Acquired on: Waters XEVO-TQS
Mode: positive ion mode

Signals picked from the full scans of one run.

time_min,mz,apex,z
6.67,192.219,2.4e6,-
6.67,117.013,2.3e6,-
6.67,142.871,2.3e6,-
6.67,177.946,2.2e6,-
6.68,190.171,3.1e6,-
6.70,88.915,3.3e6,-
6.70,87.123,3.1e6,-
6.70,207.197,2.8e6,-
6.70,124.950,2.3e6,-
6.70,273.058,2.2e6,-
6.72,194.652,3.7e6,-
6.72,262.561,3.2e6,-
6.72,230.302,2.8e6,-
6.72,206.813,2.6e6,-
6.72,184.027,2.5e6,-
6.72,207.069,2.1e6,-
6.73,191.771,3.6e6,-
6.73,230.110,3.0e6,-
6.73,190.299,2.7e6,-
6.75,132.951,3.1e6,-
6.75,238.751,3.0e6,-
6.75,256.673,2.8e6,-
6.75,176.410,2.3e6,-
6.75,240.799,2.2e6,-
6.75,142.999,2.1e6,-
6.77,138.583,3.7e6,-
6.77,173.722,3.5e6,-
6.77,224.030,3.4e6,-
6.77,223.390,3.2e6,-
6.77,224.094,3.2e6,-
6.77,226.206,3.1e6,-
6.77,224.542,3.0e6,-
6.77,147.928,2.9e6,-
6.77,225.054,2.2e6,-
6.78,223.710,3.4e6,-
6.78,256.481,3.4e6,-
6.78,288.931,3.2e6,-
6.78,122.070,3.1e6,-
6.78,189.531,3.0e6,-
6.78,224.670,2.9e6,-
6.78,238.815,2.6e6,-
6.78,257.057,2.5e6,-
6.78,159.321,2.5e6,-
6.78,240.607,2.3e6,-
6.78,263.137,2.2e6,-
6.78,288.803,1.9e6,-
6.80,226.718,3.7e6,-
6.80,224.798,3.5e6,-
6.80,239.135,3.4e6,-
6.80,238.943,3.3e6,-
6.80,230.238,3.1e6,-
6.80,224.222,3.0e6,-
6.80,223.838,3.0e6,-
6.80,142.935,2.8e6,-
6.80,239.007,2.8e6,-
6.82,224.926,3.8e6,-
6.82,256.865,3.0e6,-
6.82,130.070,2.9e6,-
6.82,164.441,2.9e6,-
6.82,225.118,2.7e6,-
6.82,194.716,2.6e6,-
6.82,238.687,2.4e6,-
6.83,224.862,3.5e6,-
6.83,240.863,3.3e6,-
6.83,60.433,3.1e6,-
6.83,226.526,3.1e6,-
6.83,176.026,3.0e6,-
6.83,192.155,3.0e6,-
6.83,223.646,2.7e6,-
6.83,223.774,2.6e6,-
6.83,177.306,2.6e6,-
6.83,225.182,2.5e6,-
6.83,388.011,2.4e6,-
6.83,272.738,2.4e6,-
6.85,176.090,3.7e6,-
6.85,229.982,3.3e6,-
6.85,175.898,3.0e6,-
6.85,223.454,2.9e6,-
6.85,132.567,2.5e6,-
6.85,224.990,2.4e6,-
6.87,129.814,3.2e6,-
6.87,132.695,2.6e6,-
6.87,116.693,2.4e6,-
6.88,194.780,3.2e6,-
6.88,130.262,3.0e6,-
6.88,227.358,2.5e6,-
6.90,175.834,3.1e6,-
6.90,206.941,2.9e6,-
6.90,132.759,2.7e6,-
6.92,164.313,3.8e6,-
6.92,120.214,2.6e6,-
6.92,164.377,2.6e6,-
6.93,279.330,3.5e6,-
6.93,272.802,2.5e6,-
6.93,191.387,2.4e6,-
6.93,127.766,2.4e6,-
6.95,173.274,3.7e6,-
6.95,256.673,3.3e6,-
6.95,143.063,3.2e6,-
6.95,190.299,2.9e6,-
